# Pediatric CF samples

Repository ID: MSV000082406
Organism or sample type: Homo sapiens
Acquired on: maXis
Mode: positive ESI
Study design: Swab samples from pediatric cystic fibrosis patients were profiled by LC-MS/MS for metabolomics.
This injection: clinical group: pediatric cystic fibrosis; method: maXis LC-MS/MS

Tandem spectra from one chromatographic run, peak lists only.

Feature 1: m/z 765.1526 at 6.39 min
dominant (> 50 %) | 469.0470
major (20–50 %) | 451.0364, 470.0485
minor (5–20 %) | 337.1030, 452.0402
trace (≤ 5 %) | 149.0585, 345.0630, 371.0742, 389.0895, 447.0054, 451.3309, 453.0375, 471.0456, 472.0482

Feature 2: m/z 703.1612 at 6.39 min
dominant (> 50 %) | 407.0551
major (20–50 %) | 389.0461, 409.0529
minor (5–20 %) | 149.0558, 285.0635, 390.0475, 391.0432, 408.0622
trace (≤ 5 %) | 184.0717, 371.0809, 386.0972, 393.0517, 410.0510, 425.0677

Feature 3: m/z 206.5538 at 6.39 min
dominant (> 50 %) | 105.0278, 160.9874, 197.0087
major (20–50 %) | 202.0167
minor (5–20 %) | 93.0660, 106.0317, 107.0373, 116.9967, 147.9787, 150.0977, 178.9982, 198.0155, 199.0441, 201.0002

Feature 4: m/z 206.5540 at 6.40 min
dominant (> 50 %) | 105.0289, 160.9878, 197.0090
major (20–50 %) | 178.9993
minor (5–20 %) | 106.0301, 147.9773, 165.9881, 179.9695, 179.9966, 180.9948, 184.0010, 191.1332, 198.0112, 202.0070

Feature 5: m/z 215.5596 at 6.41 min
dominant (> 50 %) | 105.0288, 160.9861, 197.0089
major (20–50 %) | 178.9985
minor (5–20 %) | 77.0343, 105.0663, 116.9984, 118.0250, 125.0992, 137.0979, 184.0029, 185.0011, 202.0159, 205.0127

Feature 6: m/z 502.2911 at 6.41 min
dominant (> 50 %) | 105.0290, 149.0560
major (20–50 %) | 159.0381, 283.0251, 475.1104
minor (5–20 %) | 106.0315, 129.0662, 160.9848, 265.0176, 295.1060, 334.0944, 335.1080, 361.2734, 493.1212

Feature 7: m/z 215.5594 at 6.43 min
dominant (> 50 %) | 105.0300, 160.9887, 178.9961, 197.0083
major (20–50 %) | 202.0118
minor (5–20 %) | 77.0329, 100.9873, 122.9619, 137.0237, 147.9767, 159.1122, 161.0701, 165.9890, 198.0138

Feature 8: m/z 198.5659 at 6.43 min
dominant (> 50 %) | 105.0293, 181.0314
major (20–50 %) | 106.0306, 163.0205, 182.0310
minor (5–20 %) | 77.0351, 92.0582, 95.0145, 97.0087, 98.0636, 145.0108, 167.0376, 183.0237, 183.9980

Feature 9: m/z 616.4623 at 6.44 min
dominant (> 50 %) | 282.2765
major (20–50 %) | 313.2699
minor (5–20 %) | 188.0893, 227.1294, 252.2625, 253.2680, 264.2645, 283.2802, 305.2043, 329.0920, 337.1026, 533.3070
trace (≤ 5 %) | 294.0729, 301.2918

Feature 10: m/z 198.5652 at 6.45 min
dominant (> 50 %) | 105.0296, 163.0236
major (20–50 %) | 101.0184, 106.0318, 119.0309, 181.0324
minor (5–20 %) | 96.0064, 118.9958, 139.0308, 145.0086, 160.9873, 164.0190, 183.0293, 186.0313

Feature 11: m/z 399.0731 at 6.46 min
dominant (> 50 %) | 105.0284, 149.0536, 197.0083, 215.0182
major (20–50 %) | 160.9867, 179.0019, 285.0581
minor (5–20 %) | 94.0657, 105.0660, 123.0731, 135.1151, 148.0839, 161.0146, 199.0374

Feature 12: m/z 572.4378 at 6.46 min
dominant (> 50 %) | 261.1064, 337.1020
major (20–50 %) | 149.0544
minor (5–20 %) | 227.1246, 259.0919, 313.2740, 338.1055
trace (≤ 5 %) | 229.2079, 233.1489, 262.1140, 334.0973, 473.2043, 569.2052, 570.1991

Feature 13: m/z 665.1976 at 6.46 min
dominant (> 50 %) | 337.1022, 353.0754
major (20–50 %) | 338.1064, 373.2212
minor (5–20 %) | 149.0560, 334.0919, 339.2435, 351.0934, 355.2132, 391.2326
trace (≤ 5 %) | 349.1903, 429.2596, 663.3289, 663.4197

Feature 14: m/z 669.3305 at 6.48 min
dominant (> 50 %) | 353.0766, 373.2230, 391.2321
major (20–50 %) | 337.1041, 355.2132, 374.2281, 669.3320
minor (5–20 %) | 149.0556, 233.0674, 338.1038, 354.0710, 355.2743, 371.2112, 392.2425

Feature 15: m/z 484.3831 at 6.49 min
dominant (> 50 %) | 149.0557
major (20–50 %) | 105.0302, 326.1056, 459.1236
minor (5–20 %) | 106.0311, 133.0817, 150.0565, 199.0428, 225.0626, 327.1027, 355.0988, 357.2444, 460.1254, 461.1246

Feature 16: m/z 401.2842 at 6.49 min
dominant (> 50 %) | 401.2845
minor (5–20 %) | 105.0284, 149.0569
trace (≤ 5 %) | 179.0024, 197.0081, 199.0385, 215.0197, 233.0291, 249.0446, 267.0532, 337.1935, 355.2183, 373.2271, 399.3073

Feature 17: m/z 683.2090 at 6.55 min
dominant (> 50 %) | 233.0748, 353.0977, 365.1348
major (20–50 %) | 337.1008, 338.1063, 366.1364
minor (5–20 %) | 234.0789, 354.1012, 367.1411
trace (≤ 5 %) | 339.1090, 357.1531, 368.1429, 387.0720, 405.0857

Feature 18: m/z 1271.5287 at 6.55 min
dominant (> 50 %) | 1271.5294
minor (5–20 %) | 337.0978, 1267.5632
trace (≤ 5 %) | 122.1005, 321.2207, 338.1045, 365.1292, 493.0949, 516.3341, 677.3850, 872.0587, 926.2926, 996.8988, 1269.5959

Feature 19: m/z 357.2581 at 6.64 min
dominant (> 50 %) | 105.0284
major (20–50 %) | 357.2565
minor (5–20 %) | 77.0295, 85.0610, 133.0926, 149.0567, 159.1113, 163.0747, 177.0839, 183.0997, 207.0133, 235.0261, 239.1675, 337.1769

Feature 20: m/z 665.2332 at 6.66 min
dominant (> 50 %) | 337.1020, 351.1175
minor (5–20 %) | 338.1057, 352.1202
trace (≤ 5 %) | 247.2021, 345.1811, 353.1252

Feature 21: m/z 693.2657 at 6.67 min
dominant (> 50 %) | 351.1183, 365.1337
minor (5–20 %) | 133.0833, 352.1188, 366.1385
trace (≤ 5 %) | 95.0436, 167.1049, 204.7832, 253.1360, 353.1358, 365.0950, 367.1342, 665.3957, 690.2578

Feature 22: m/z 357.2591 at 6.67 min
dominant (> 50 %) | 105.0290
major (20–50 %) | 357.2539
minor (5–20 %) | 91.0491, 123.0365, 142.1604, 149.0996, 151.0433, 159.1114, 163.0698, 177.0952, 184.0609, 207.1179, 236.1255, 319.1680

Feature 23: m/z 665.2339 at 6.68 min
dominant (> 50 %) | 337.1024, 351.1180
major (20–50 %) | 352.1216
minor (5–20 %) | 338.1055, 345.1766
trace (≤ 5 %) | 267.1322, 323.1988, 335.1255, 339.1075, 346.1815, 353.1237

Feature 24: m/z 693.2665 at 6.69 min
dominant (> 50 %) | 351.1170, 365.1334
major (20–50 %) | 366.1357
minor (5–20 %) | 352.1247
trace (≤ 5 %) | 89.0529, 133.0837, 177.1133, 221.1291, 243.0986, 247.2069, 337.1025, 353.1246, 367.1438, 381.1742

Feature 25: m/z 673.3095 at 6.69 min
dominant (> 50 %) | 345.1786
major (20–50 %) | 351.1203
minor (5–20 %) | 149.0568, 163.0723, 346.1803, 352.1229
trace (≤ 5 %) | 133.0803, 177.1091, 184.0696, 191.1378, 289.1161, 347.1872, 451.2279, 669.7327

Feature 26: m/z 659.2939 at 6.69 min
dominant (> 50 %) | 345.1772
minor (5–20 %) | 149.0563, 150.0576, 289.1115, 337.1026, 346.1778, 351.1178
trace (≤ 5 %) | 125.0900, 163.0774, 189.1081, 265.2425, 315.1131, 333.2006, 347.1793

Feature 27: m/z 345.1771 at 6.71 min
dominant (> 50 %) | 105.0287, 163.0721
major (20–50 %) | 119.0440, 149.0553
minor (5–20 %) | 91.0489, 106.0340, 120.0483, 164.0726, 249.1096
trace (≤ 5 %) | 91.0768, 95.0476, 112.9986, 150.0574, 309.2201

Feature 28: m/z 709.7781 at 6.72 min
dominant (> 50 %) | 365.1335
major (20–50 %) | 133.0815, 177.1081, 397.1252
minor (5–20 %) | 89.0538, 165.0907, 175.0928, 209.1070, 221.1394, 245.0777, 291.2288, 337.0998, 366.1366, 451.2352

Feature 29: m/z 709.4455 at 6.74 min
dominant (> 50 %) | 365.1323
major (20–50 %) | 133.0821, 177.1084, 291.2278, 366.1354
minor (5–20 %) | 155.0963, 247.1990, 255.1629, 327.2000, 337.1036, 367.1340, 397.1267, 707.4208, 709.4365

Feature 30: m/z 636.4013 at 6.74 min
dominant (> 50 %) | 133.0825, 177.1097
major (20–50 %) | 221.1351, 247.2039, 291.2305
minor (5–20 %) | 102.0637, 117.0863, 165.0868, 283.1714, 292.2275, 311.1986, 319.2231, 337.1001, 365.1364

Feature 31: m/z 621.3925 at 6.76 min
dominant (> 50 %) | 133.0828, 177.1081, 291.2290
major (20–50 %) | 165.0867, 175.0936, 221.1357, 247.2028, 283.1755, 337.1019, 451.2263
minor (5–20 %) | 89.0561, 121.0595, 166.0855, 495.2666

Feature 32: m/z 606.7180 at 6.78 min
dominant (> 50 %) | 133.0817, 177.1089, 291.2288
major (20–50 %) | 89.0544, 121.0610, 175.0935, 188.0999, 221.1351, 247.2038, 283.1730, 407.2043, 451.2283, 495.2553
minor (5–20 %) | 265.1642

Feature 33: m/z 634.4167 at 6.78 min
dominant (> 50 %) | 133.0818, 177.1080
major (20–50 %) | 89.0544, 165.0892, 221.1359, 247.2018, 291.2291, 407.2020, 451.2276
minor (5–20 %) | 175.0938, 188.0997, 283.1734, 337.1032, 495.2580

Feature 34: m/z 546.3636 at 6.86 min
dominant (> 50 %) | 133.0818, 177.1090, 247.2024, 291.2284
major (20–50 %) | 89.0540, 121.0611, 147.0755, 165.0884, 221.1322, 283.1737, 407.2045, 451.2278, 495.2599
minor (5–20 %) | 209.1149

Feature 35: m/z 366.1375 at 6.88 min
dominant (> 50 %) | 105.0269
major (20–50 %) | 106.0322, 163.0720, 215.0193, 219.0139, 366.1354
minor (5–20 %) | 119.0820, 134.0882, 136.9181, 180.0070, 197.0480, 201.0003, 222.0630, 235.0284

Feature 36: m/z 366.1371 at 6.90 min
dominant (> 50 %) | 105.0271, 145.1012, 172.9476, 190.9510, 219.0104, 332.8941
major (20–50 %) | 106.0300, 198.0719, 207.0459, 269.1326, 277.2169, 323.2248, 329.2388, 343.1709

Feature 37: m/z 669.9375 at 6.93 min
dominant (> 50 %) | 133.0819, 177.1096, 247.2026, 291.2290
major (20–50 %) | 89.0552, 221.1362, 292.2318, 335.2572
minor (5–20 %) | 121.0603, 131.0674, 175.0931, 219.1183, 309.1892, 636.3763

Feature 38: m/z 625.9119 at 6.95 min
dominant (> 50 %) | 133.0818, 177.1078, 247.2027, 291.2286
major (20–50 %) | 89.0554, 121.0611, 165.0873, 175.0945, 221.1358
minor (5–20 %) | 131.0669, 209.1153, 265.1612, 283.1731, 451.2252

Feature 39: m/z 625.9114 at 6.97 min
dominant (> 50 %) | 133.0822, 177.1080, 291.2279
major (20–50 %) | 89.0558, 165.0871, 209.1147, 247.2012
minor (5–20 %) | 87.0389, 131.0668, 175.0969, 221.1314, 248.2070, 451.2299, 592.8483

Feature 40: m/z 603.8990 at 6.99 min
dominant (> 50 %) | 133.0816, 365.1338
major (20–50 %) | 177.1074, 261.1084, 291.2285
minor (5–20 %) | 89.0549, 121.0608, 155.0953, 165.0891, 221.1376, 247.2027, 283.1725, 366.1381, 570.3266

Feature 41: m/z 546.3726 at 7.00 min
dominant (> 50 %) | 133.0820, 163.0721, 177.1095, 247.2011
major (20–50 %) | 89.0547, 121.0600, 149.0555, 165.0867, 209.1129, 221.1375, 291.2287, 337.0999, 407.2029, 451.2262

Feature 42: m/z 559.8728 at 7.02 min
dominant (> 50 %) | 133.0820, 177.1079, 291.2326
major (20–50 %) | 121.0599, 147.0747, 155.0969, 165.0872, 209.1149, 221.1335, 247.2007, 407.1938
minor (5–20 %) | 175.0971, 292.2325, 365.1284

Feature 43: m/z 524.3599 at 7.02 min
dominant (> 50 %) | 163.0718, 354.1355, 487.1562
major (20–50 %) | 105.0290, 133.0822, 177.1078, 291.2305, 355.1399, 488.1606
minor (5–20 %) | 89.0569, 121.0602, 165.0885, 247.2022, 489.1624

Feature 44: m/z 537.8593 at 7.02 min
dominant (> 50 %) | 105.0293, 121.0612, 133.0819, 163.0706, 177.1098, 247.2021, 291.2286, 364.1182
major (20–50 %) | 147.0765, 165.0874, 209.1114, 303.1072, 365.1222, 504.1386

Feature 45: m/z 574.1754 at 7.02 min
dominant (> 50 %) | 365.1353, 574.1745
minor (5–20 %) | 105.0292, 121.0603, 133.0795, 163.0737, 233.0743, 247.2037, 291.2254, 366.1376, 407.2039, 451.2235, 487.1578, 496.2609

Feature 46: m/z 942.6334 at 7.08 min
dominant (> 50 %) | 133.0809, 291.2274, 942.6346
major (20–50 %) | 177.1093, 925.6165
minor (5–20 %) | 89.0553, 131.0631, 175.0953, 211.1289, 219.1160, 221.1349, 247.2012, 335.2575, 365.1338

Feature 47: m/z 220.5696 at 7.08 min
dominant (> 50 %) | 105.0300, 215.0189
major (20–50 %) | 178.9966, 197.0088
minor (5–20 %) | 160.9903, 184.0021, 211.0228
trace (≤ 5 %) | 106.0314, 107.0307, 189.0378, 202.0127, 203.0513, 216.0271, 219.0326

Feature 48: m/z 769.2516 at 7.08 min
dominant (> 50 %) | 427.1037
major (20–50 %) | 428.1075, 445.1148
minor (5–20 %) | 365.1357, 399.1115, 429.1092, 446.1155
trace (≤ 5 %) | 133.0831, 291.2274, 323.0782, 366.1353, 381.0969, 400.1126, 417.1192

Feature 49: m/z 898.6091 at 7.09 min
dominant (> 50 %) | 133.0817, 898.6069
major (20–50 %) | 89.0540, 177.1082, 247.2011, 291.2278
minor (5–20 %) | 87.0393, 131.0632, 165.0878, 175.0924, 265.1633, 335.2520, 365.1368, 881.5664

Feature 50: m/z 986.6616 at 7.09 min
dominant (> 50 %) | 163.0724, 986.6526
major (20–50 %) | 133.0815, 291.2321, 365.1346, 445.3657, 691.3032, 969.6384
minor (5–20 %) | 89.0558, 131.0652, 177.1091, 247.2033, 273.2198, 647.4126

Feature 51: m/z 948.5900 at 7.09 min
dominant (> 50 %) | 948.5928
minor (5–20 %) | 365.1345, 944.6345
trace (≤ 5 %) | 219.1280, 263.2345, 366.1341, 369.2094, 422.6556, 435.2097, 604.2395, 609.2769, 651.3151, 945.4271, 945.6487

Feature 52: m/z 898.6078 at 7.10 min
dominant (> 50 %) | 133.0817, 291.2293, 898.6095
major (20–50 %) | 89.0535, 131.0665, 175.0934, 177.1079, 247.2022, 335.2573, 881.5848
minor (5–20 %) | 317.2449, 365.1358, 397.2421, 417.2951

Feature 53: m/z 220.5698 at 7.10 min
dominant (> 50 %) | 105.0292, 215.0200
major (20–50 %) | 160.9870, 197.0085
minor (5–20 %) | 106.0329, 147.9776, 165.0192, 179.0002, 216.0242
trace (≤ 5 %) | 177.0596, 196.9662, 199.0444, 202.0105, 214.9762

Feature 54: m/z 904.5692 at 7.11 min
dominant (> 50 %) | 904.5609
minor (5–20 %) | 365.1300, 417.2959, 901.6099
trace (≤ 5 %) | 133.0776, 175.1283, 252.1373, 418.2963, 419.2961, 427.1129, 511.3155, 567.2876, 773.4287, 901.5596

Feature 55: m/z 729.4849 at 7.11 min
dominant (> 50 %) | 177.1096, 383.1083, 384.1118, 727.4556, 729.4778
major (20–50 %) | 89.0529, 133.0816, 163.0728, 227.1200, 305.2433, 309.1956, 365.1333, 366.1395, 382.1078

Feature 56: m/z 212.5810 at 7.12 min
dominant (> 50 %) | 105.0269, 199.0426
major (20–50 %) | 181.0349, 200.0417
minor (5–20 %) | 77.0357, 106.0325, 119.0291, 122.0654, 141.0502, 149.0571, 163.0228, 173.0164, 197.0071, 201.0416

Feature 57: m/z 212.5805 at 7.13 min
dominant (> 50 %) | 105.0292, 199.0410
major (20–50 %) | 181.0309, 200.0466, 201.0378
minor (5–20 %) | 105.0802, 106.0341, 119.0336, 135.0466, 141.0525, 149.0548, 172.0837, 182.0310, 197.0212

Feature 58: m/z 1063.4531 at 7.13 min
dominant (> 50 %) | 721.3059
major (20–50 %) | 365.1361, 722.3115, 739.3146
minor (5–20 %) | 723.3083, 740.3209, 741.3102, 1059.6936, 1060.7120
trace (≤ 5 %) | 366.1421, 721.6429, 724.2997, 725.3187, 727.8282

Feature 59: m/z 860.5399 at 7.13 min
dominant (> 50 %) | 860.5405
minor (5–20 %) | 133.0800, 264.2631, 349.2415, 365.1357, 520.3382
trace (≤ 5 %) | 89.0539, 111.1070, 177.1072, 365.2746, 453.1841, 515.1700, 517.2518, 567.3035

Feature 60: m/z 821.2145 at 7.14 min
dominant (> 50 %) | 497.0762
major (20–50 %) | 365.1367, 479.0653
minor (5–20 %) | 163.0699, 375.0492, 435.0877, 475.0410, 480.0726, 481.2908, 498.0801, 499.0801, 817.5102, 818.5208, 819.4617

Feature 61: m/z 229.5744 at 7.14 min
dominant (> 50 %) | 105.0295, 215.0203
major (20–50 %) | 160.9864, 197.0115
minor (5–20 %) | 106.0317, 178.9962, 183.9963
trace (≤ 5 %) | 77.0325, 150.0847, 152.1149, 167.0287, 177.1231, 215.9674, 223.0629

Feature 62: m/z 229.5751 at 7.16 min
dominant (> 50 %) | 105.0286, 215.0199
major (20–50 %) | 178.9987, 197.0082
minor (5–20 %) | 77.0262, 149.0088, 160.9882, 165.9897, 198.0119, 202.0148
trace (≤ 5 %) | 112.9989, 116.9969, 217.0173, 221.0971

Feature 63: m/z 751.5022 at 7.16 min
dominant (> 50 %) | 751.5115
major (20–50 %) | 133.0821, 177.1085, 365.1334, 409.1553, 411.1254, 749.5025
minor (5–20 %) | 89.0532, 163.0752, 261.2148, 291.2328, 305.2430, 412.1297, 749.4402

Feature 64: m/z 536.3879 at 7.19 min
dominant (> 50 %) | 133.0826, 163.0724, 362.1285, 503.1371
major (20–50 %) | 89.0545, 105.0292, 134.0900, 177.1080, 178.1127, 188.1021, 221.1322, 301.1062, 365.1367, 399.1058

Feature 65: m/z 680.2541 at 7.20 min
dominant (> 50 %) | 365.1340
major (20–50 %) | 337.1024, 366.1370
minor (5–20 %) | 338.1064
trace (≤ 5 %) | 133.0825, 177.1105, 243.0934, 247.2036, 291.2285, 337.2030, 339.1095, 341.2654, 367.1395, 678.4746

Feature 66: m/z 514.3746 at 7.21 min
dominant (> 50 %) | 133.0810, 177.1096, 362.1253
major (20–50 %) | 89.0521, 105.0291, 221.1368
minor (5–20 %) | 144.0698, 163.0710, 289.1547, 327.1976, 503.1403, 504.1433, 505.1513, 512.3262

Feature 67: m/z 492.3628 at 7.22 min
dominant (> 50 %) | 133.0820
major (20–50 %) | 87.0403, 117.0870, 177.1111
minor (5–20 %) | 89.0532, 105.0635, 111.1150, 221.1295, 265.1643, 309.1908, 333.1772, 365.1324, 384.2375, 443.3001

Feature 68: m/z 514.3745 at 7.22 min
dominant (> 50 %) | 133.0822, 177.1080
major (20–50 %) | 89.0533
minor (5–20 %) | 97.0974, 134.0835, 155.0965, 183.2062, 221.1333, 283.1739, 327.2033, 328.2017, 495.3228, 495.3913, 503.1303

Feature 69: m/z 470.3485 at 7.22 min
dominant (> 50 %) | 133.0802, 177.1069
major (20–50 %) | 89.0553, 195.1211
minor (5–20 %) | 91.0715, 127.0336, 131.0654, 134.0874, 191.1039, 221.1335, 223.1681, 283.1687, 315.2805, 439.1445

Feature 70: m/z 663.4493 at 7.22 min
dominant (> 50 %) | 365.1341
major (20–50 %) | 366.1394
minor (5–20 %) | 133.0842, 661.4514
trace (≤ 5 %) | 165.0887, 177.1102, 245.1297, 274.1883, 283.1493, 305.2461, 321.2388, 367.1398, 645.3605, 660.5177

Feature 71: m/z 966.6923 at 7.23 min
dominant (> 50 %) | 966.6918
major (20–50 %) | 133.0833, 177.1089, 949.6639
minor (5–20 %) | 89.0516, 111.1149, 117.0900, 175.0951, 221.1344, 271.2566, 278.1396, 315.2872, 508.7349, 964.7117

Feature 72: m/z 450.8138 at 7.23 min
dominant (> 50 %) | 283.0948, 433.1931
major (20–50 %) | 133.0845, 134.0821, 149.0546, 177.1056, 239.0685, 239.1023, 241.2131, 333.1839
minor (5–20 %) | 149.0930, 163.0668, 195.0776, 331.1669

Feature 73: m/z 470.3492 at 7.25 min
dominant (> 50 %) | 133.0810
major (20–50 %) | 89.0545, 177.1085, 221.1342
minor (5–20 %) | 131.0682, 175.0947, 261.1050, 283.1719, 320.1937, 325.1949, 362.2215, 362.7216, 449.3263, 451.3625

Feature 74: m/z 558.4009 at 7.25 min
dominant (> 50 %) | 89.0538, 133.0814, 163.0730, 177.1083
major (20–50 %) | 149.0563, 221.1364, 261.1062, 283.1698, 365.1533, 543.4730
minor (5–20 %) | 265.1560, 289.1569, 333.1881, 369.2156

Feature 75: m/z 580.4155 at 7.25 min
dominant (> 50 %) | 133.0824, 177.1090
major (20–50 %) | 221.1355, 301.1405, 316.2933, 333.1880
minor (5–20 %) | 195.1261, 239.1459, 241.2141, 265.1670, 309.1873, 365.1387, 377.2161, 580.4150

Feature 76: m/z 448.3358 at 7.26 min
dominant (> 50 %) | 89.0538, 133.0817, 177.1100
major (20–50 %) | 87.0401, 155.0929, 333.1904
minor (5–20 %) | 105.0303, 148.9654, 149.0592, 161.1277, 190.1150, 397.1572, 407.0517, 415.2612

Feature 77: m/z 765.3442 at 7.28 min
dominant (> 50 %) | 365.1337
major (20–50 %) | 366.1365, 423.1963
minor (5–20 %) | 424.2018
trace (≤ 5 %) | 163.0721, 187.0189, 215.0174, 291.2296, 367.1360, 425.2038

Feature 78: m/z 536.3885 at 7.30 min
dominant (> 50 %) | 133.0813, 177.1086
major (20–50 %) | 89.0546, 283.1726, 337.2011
minor (5–20 %) | 131.0668, 155.0928, 221.1355, 239.1465, 261.1017, 271.2572, 309.1891, 327.1971, 377.2121

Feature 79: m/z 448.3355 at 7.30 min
dominant (> 50 %) | 133.0824, 149.0559
major (20–50 %) | 105.0296, 150.0621, 177.1094
minor (5–20 %) | 89.0566, 163.0717, 188.0944, 221.1279, 245.1423, 283.1714, 289.1560, 433.1923, 437.2288

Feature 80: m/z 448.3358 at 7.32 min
dominant (> 50 %) | 133.0820, 149.0558, 177.1098
major (20–50 %) | 105.0277, 163.0692
minor (5–20 %) | 89.0542, 163.1114, 178.1128, 179.1050, 199.0886, 221.1389, 309.1876, 403.1061, 445.3658

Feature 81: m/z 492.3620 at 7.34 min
dominant (> 50 %) | 133.0816, 177.1074
major (20–50 %) | 89.0554
minor (5–20 %) | 117.0869, 127.1412, 131.0667, 134.0855, 144.0717, 221.1340, 239.1360, 265.1638, 283.1689, 333.1827, 377.2220

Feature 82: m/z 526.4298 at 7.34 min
dominant (> 50 %) | 133.0810, 177.1097
major (20–50 %) | 89.0542, 111.1127, 184.0706, 327.1973, 523.3017
minor (5–20 %) | 136.1196, 233.0767, 271.2507, 275.1526, 319.2286, 333.1984, 419.2188

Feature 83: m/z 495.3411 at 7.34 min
dominant (> 50 %) | 133.0821, 177.1095
major (20–50 %) | 89.0555, 175.0943, 221.1376, 241.2125, 283.1697, 333.1832
minor (5–20 %) | 134.0879, 144.0753, 289.1648, 334.1873, 419.2155, 421.2375

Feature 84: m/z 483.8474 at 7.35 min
dominant (> 50 %) | 133.0816
major (20–50 %) | 89.0560, 177.1075, 283.1750, 465.3745, 466.3858
minor (5–20 %) | 87.0377, 127.1424, 134.0852, 195.1194, 221.1404, 329.2072, 337.1054, 459.3503

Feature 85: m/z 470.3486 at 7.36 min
dominant (> 50 %) | 133.0822, 177.1073
major (20–50 %) | 89.0545
minor (5–20 %) | 131.0660, 183.2066, 195.1191, 199.1208, 221.1333, 239.1522, 261.1097, 283.1744, 289.1599, 309.1837, 415.2488

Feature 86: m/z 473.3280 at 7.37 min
dominant (> 50 %) | 133.0818, 177.1087
major (20–50 %) | 221.1368, 333.1865
minor (5–20 %) | 89.0529, 90.0582, 131.0646, 175.0921, 188.1002, 283.1737, 377.2137, 419.2315, 437.2264, 471.1386

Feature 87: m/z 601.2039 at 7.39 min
dominant (> 50 %) | 601.2040
minor (5–20 %) | 233.0750, 365.1326, 381.0944
trace (≤ 5 %) | 105.0282, 133.0813, 142.1336, 149.0565, 163.0734, 261.1062, 366.1380, 382.0919, 479.1640, 480.1724

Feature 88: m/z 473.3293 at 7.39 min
dominant (> 50 %) | 133.0822, 177.1077
major (20–50 %) | 221.1344, 283.1722, 333.1855
minor (5–20 %) | 89.0545, 144.0723, 178.1136, 183.2066, 222.1420, 239.1452, 289.1634, 331.1732, 415.2535

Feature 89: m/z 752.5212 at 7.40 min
dominant (> 50 %) | 752.5205
trace (≤ 5 %) | 133.0820, 142.9332, 178.1167, 337.0999, 437.1567, 749.4530

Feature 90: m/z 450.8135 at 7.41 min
dominant (> 50 %) | 133.0821, 177.1095
minor (5–20 %) | 89.0535, 117.0837, 131.0659, 144.0716, 287.1480, 289.1577, 303.1406, 333.1881, 385.2646, 399.2673, 428.2732, 437.2293

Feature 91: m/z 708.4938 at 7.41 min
dominant (> 50 %) | 708.4944
major (20–50 %) | 365.1339
minor (5–20 %) | 366.1365
trace (≤ 5 %) | 133.0810
